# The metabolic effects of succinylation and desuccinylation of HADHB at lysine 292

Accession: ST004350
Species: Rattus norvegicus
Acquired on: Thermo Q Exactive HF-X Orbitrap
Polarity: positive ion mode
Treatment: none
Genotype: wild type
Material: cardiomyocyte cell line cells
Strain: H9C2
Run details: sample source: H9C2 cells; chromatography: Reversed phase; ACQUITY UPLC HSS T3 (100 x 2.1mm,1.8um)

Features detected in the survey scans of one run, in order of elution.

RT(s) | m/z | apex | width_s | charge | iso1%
142 | 182.0812 | 1.5e6 | 19 | - | -
142 | 283.1266 | 1.1e6 | 6 | - | -
142 | 246.1266 | 1.1e6 | 4 | - | -
142 | 151.0616 | 8.8e5 | 21 | - | -
143 | 141.0104 | 5.8e6 | 5 | - | -
143 | 256.1763 | 5.8e6 | 5 | - | -
143 | 272.1776 | 5.7e6 | 4 | 2 | 25
143 | 269.0945 | 2.8e6 | 12 | - | -
143 | 244.0116 | 2.2e6 | 7 | - | -
143 | 273.1686 | 1.8e6 | 4 | - | -
143 | 108.0449 | 1.4e6 | 72 | - | -
143 | 98.9809 | 1.3e6 | 4 | - | -
143 | 302.1441 | 1.2e6 | 10 | - | -
143 | 96.0450 | 9.1e5 | 16 | - | -
143 | 139.0124 | 7.8e5 | 3 | - | -
143 | 320.1680 | 3.5e6 | 4 | - | -
143 | 413.1408 | 2.5e6 | 5 | - | -
143 | 277.1048 | 2.5e6 | 7 | - | -
143 | 552.2651 | 2.1e6 | 4 | - | -
143 | 290.1716 | 1.9e6 | 4 | - | -
143 | 127.0756 | 1.6e6 | 89 | - | -
143 | 307.5847 | 1.3e6 | 11 | - | -
143 | 86.0065 | 1.2e6 | 9 | - | -
143 | 142.0262 | 1.1e6 | 19 | - | -
143 | 153.0110 | 1.0e6 | 28 | - | -
143 | 158.9862 | 1.0e6 | 28 | - | -
144 | 84.0812 | 1.1e7 | 5 | - | -
144 | 261.6548 | 6.3e6 | 5 | - | -
144 | 466.2312 | 3.0e6 | 4 | 2 | 71
144 | 730.1675 | 2.1e6 | 7 | - | -
144 | 117.0743 | 1.3e6 | 26 | - | -
144 | 419.3160 | 1.2e6 | 34 | - | -
145 | 132.0766 | 3.2e6 | 71 | - | -
145 | 462.2329 | 3.0e6 | 3 | - | -
145 | 676.3320 | 2.3e6 | 4 | - | -
145 | 465.7069 | 2.2e6 | 4 | - | -
145 | 494.7138 | 2.1e6 | 5 | 2 | 45
145 | 85.0765 | 1.8e6 | 5 | - | -
145 | 373.2169 | 1.2e6 | 13 | - | -
145 | 126.0332 | 9.8e5 | 25 | - | -
145 | 206.9917 | 9.7e5 | 24 | - | -
145 | 217.0469 | 8.9e5 | 25 | - | -
145 | 328.7030 | 2.3e6 | 6 | - | -
145 | 461.9817 | 2.3e6 | 4 | 2 | 66
145 | 676.5862 | 1.8e6 | 4 | - | -
145 | 223.0640 | 1.6e6 | 65 | - | -
145 | 526.4758 | 1.6e6 | 6 | - | -
145 | 241.1023 | 1.2e6 | 23 | - | -
145 | 224.0916 | 9.3e5 | 7 | - | -
145 | 146.0270 | 7.8e5 | 10 | - | -
146 | 526.6767 | 2.2e6 | 4 | - | -
146 | 126.0553 | 1.3e6 | 22 | - | -
146 | 85.0290 | 1.3e6 | 35 | - | -
146 | 244.1538 | 1.2e6 | 6 | - | -
146 | 445.1202 | 1.2e6 | 20 | - | -
146 | 171.1377 | 1.1e6 | 24 | - | -
146 | 82.0656 | 1.1e6 | 29 | - | -
146 | 89.0795 | 9.8e5 | 29 | - | -
146 | 371.1007 | 8.8e5 | 12 | - | -
146 | 348.9896 | 8.8e5 | 9 | - | -
147 | 284.6487 | 4.4e6 | 4 | - | -
147 | 217.1540 | 3.6e6 | 10 | - | -
147 | 292.1294 | 3.1e6 | 7 | - | -
147 | 219.0798 | 2.6e6 | 6 | - | -
147 | 901.3925 | 2.6e6 | 7 | 1 | 52
147 | 144.0481 | 2.5e6 | 4 | - | -
147 | 144.0657 | 2.4e6 | 36 | - | -
147 | 381.5262 | 2.3e6 | 4 | 3 | 67
147 | 643.3309 | 1.9e6 | 4 | - | -
147 | 571.7855 | 1.6e6 | 3 | - | -
147 | 99.5317 | 1.1e6 | 19 | - | -
147 | 256.2637 | 9.6e5 | 25 | - | -
147 | 115.0392 | 8.5e5 | 19 | - | -
147 | 217.1801 | 8.1e5 | 19 | - | -
148 | 197.1281 | 3.5e6 | 7 | - | -
148 | 593.2661 | 2.5e6 | 5 | 2 | 57
148 | 226.1081 | 2.4e6 | 5 | - | -
148 | 150.0585 | 2.0e6 | 67 | - | -
148 | 451.1976 | 1.7e6 | 4 | - | -
148 | 192.0685 | 1.7e6 | 12 | - | -
148 | 319.1391 | 1.3e6 | 4 | - | -
148 | 313.1052 | 3.2e6 | 5 | - | -
148 | 241.1723 | 2.1e6 | 4 | - | -
148 | 298.9761 | 1.9e6 | 4 | - | -
148 | 304.1861 | 1.8e6 | 5 | - | -
148 | 233.0950 | 1.6e6 | 7 | - | -
148 | 360.2128 | 1.6e6 | 6 | - | -
148 | 333.1562 | 1.5e6 | 4 | - | -
148 | 275.1592 | 1.4e6 | 8 | - | -
148 | 568.2932 | 1.3e6 | 3 | - | -
148 | 466.7580 | 1.3e6 | 4 | - | -
148 | 526.2750 | 1.3e6 | 6 | - | -
148 | 251.0002 | 1.2e6 | 22 | - | -
148 | 411.4542 | 1.2e6 | 6 | - | -
148 | 370.6911 | 1.0e6 | 4 | - | -
148 | 509.1741 | 1.0e6 | 6 | - | -
148 | 593.1572 | 9.2e5 | 17 | - | -
148 | 252.9971 | 8.5e5 | 9 | - | -
148 | 330.0079 | 8.0e5 | 10 | - | -
149 | 187.1443 | 8.5e6 | 6 | 2 | 20
149 | 255.0901 | 5.3e6 | 8 | 2 | 25
149 | 453.5813 | 4.9e6 | 4 | 3 | 67
149 | 464.1273 | 2.6e6 | 7 | - | -
149 | 148.0502 | 2.4e6 | 6 | - | -
149 | 373.4677 | 1.0e6 | 12 | - | -
149 | 85.0846 | 8.8e5 | 26 | - | -
149 | 446.1174 | 8.6e5 | 4 | - | -
150 | 426.2072 | 4.3e6 | 4 | 2 | 51
150 | 327.1482 | 2.3e6 | 5 | - | -
150 | 262.1187 | 2.1e6 | 7 | - | -
150 | 310.6929 | 1.8e6 | 4 | - | -
150 | 99.5125 | 1.3e6 | 28 | - | -
150 | 496.2410 | 1.1e6 | 4 | - | -
150 | 366.2024 | 8.9e5 | 10 | - | -
150 | 557.7461 | 8.3e5 | 4 | - | -
150 | 135.1014 | 8.1e5 | 4 | - | -
151 | 476.5376 | 3.9e6 | 4 | 3 | 60
151 | 248.0952 | 3.0e6 | 6 | - | -
151 | 243.6727 | 1.5e6 | 4 | - | -
151 | 420.4708 | 1.4e6 | 3 | - | -
151 | 251.6649 | 1.4e6 | 4 | - | -
151 | 276.1348 | 2.9e6 | 6 | - | -
151 | 316.2238 | 1.8e6 | 5 | - | -
151 | 659.3449 | 1.1e6 | 6 | - | -
151 | 337.9450 | 7.6e5 | 7 | - | -
152 | 306.1455 | 2.3e6 | 6 | - | -
152 | 348.0694 | 1.5e6 | 10 | - | -
152 | 307.6969 | 9.7e5 | 4 | - | -
152 | 144.1019 | 8.4e5 | 22 | - | -
152 | 407.2279 | 8.4e5 | 5 | - | -
153 | 143.1067 | 2.7e6 | 20 | - | -
153 | 282.6604 | 1.9e6 | 4 | - | -
153 | 365.2106 | 1.7e6 | 5 | 2 | 46
153 | 353.6753 | 8.2e5 | 4 | - | -
153 | 254.1023 | 7.9e5 | 5 | - | -
153 | 350.1730 | 7.7e5 | 8 | - | -
154 | 237.1232 | 3.6e6 | 4 | - | -
154 | 143.0337 | 3.2e6 | 40 | - | -
154 | 786.1617 | 1.4e6 | 8 | - | -
154 | 296.1338 | 1.4e6 | 8 | - | -
154 | 317.1134 | 8.2e5 | 7 | - | -
154 | 295.1653 | 8.1e6 | 5 | 1 | 17
154 | 267.0430 | 3.4e6 | 18 | - | -
154 | 329.1488 | 2.6e6 | 5 | - | -
154 | 245.6550 | 2.5e6 | 5 | 2 | 27
154 | 172.0971 | 1.2e6 | 12 | - | -
154 | 124.0394 | 1.2e6 | 32 | - | -
154 | 235.1078 | 8.9e5 | 8 | - | -
154 | 187.0647 | 7.6e5 | 17 | - | -
155 | 216.0610 | 1.2e6 | 17 | - | -
155 | 506.4349 | 1.2e6 | 4 | - | -
155 | 327.0781 | 1.1e6 | 15 | - | -
155 | 372.2174 | 9.5e5 | 8 | - | -
155 | 392.9416 | 8.2e5 | 4 | - | -
155 | 158.1175 | 8.2e5 | 9 | - | -
155 | 439.1023 | 7.9e5 | 6 | - | -
156 | 585.2971 | 9.1e6 | 5 | 2 | 42
156 | 585.0463 | 7.5e6 | 5 | 2 | 82
156 | 201.1474 | 1.9e6 | 8 | - | -
156 | 779.7249 | 1.3e6 | 3 | - | -
156 | 336.2225 | 1.1e6 | 13 | - | -
156 | 358.2080 | 1.0e6 | 4 | - | -
156 | 206.1178 | 7.5e5 | 5 | - | -
157 | 232.6467 | 3.4e6 | 4 | - | -
157 | 191.0083 | 2.6e6 | 19 | - | -
157 | 126.0220 | 2.0e6 | 33 | - | -
157 | 509.7562 | 1.2e6 | 4 | - | -
157 | 314.7055 | 1.1e6 | 4 | - | -
157 | 366.1830 | 1.1e6 | 4 | - | -
157 | 287.1889 | 8.9e5 | 3 | - | -
157 | 283.1756 | 7.5e6 | 5 | 1 | 14
157 | 322.1756 | 3.2e6 | 4 | - | -
157 | 447.2357 | 2.1e6 | 8 | - | -
157 | 227.7553 | 2.0e6 | 4 | - | -
157 | 290.4114 | 1.6e6 | 5 | - | -
157 | 129.0547 | 1.4e6 | 25 | - | -
157 | 290.6630 | 1.2e6 | 4 | - | -
157 | 443.2554 | 1.1e6 | 4 | - | -
157 | 374.2137 | 1.1e6 | 4 | - | -
157 | 191.6261 | 1.0e6 | 7 | - | -
157 | 152.9948 | 9.5e5 | 62 | - | -
157 | 171.1124 | 9.5e5 | 4 | - | -
157 | 257.0367 | 9.0e5 | 14 | - | -
157 | 220.1002 | 8.8e5 | 11 | - | -
158 | 300.2020 | 8.7e6 | 5 | 1 | 16
158 | 305.1563 | 7.3e6 | 6 | 1 | 15
158 | 334.1406 | 4.7e6 | 7 | 1 | 21
158 | 321.1313 | 1.7e6 | 7 | - | -
158 | 345.2132 | 1.5e6 | 8 | - | -
158 | 359.2294 | 1.0e6 | 12 | - | -
158 | 98.0969 | 8.6e5 | 11 | - | -
158 | 310.1131 | 8.3e5 | 23 | - | -
158 | 400.1236 | 7.7e5 | 6 | - | -
158 | 285.0902 | 7.5e5 | 3 | - | -
159 | 204.0688 | 6.8e6 | 9 | - | -
159 | 252.4184 | 3.4e6 | 14 | - | -
159 | 384.1999 | 1.5e6 | 5 | 3 | 81
159 | 252.6692 | 1.4e6 | 18 | - | -
159 | 316.1292 | 1.3e6 | 5 | - | -
159 | 135.0804 | 7.9e5 | 28 | - | -
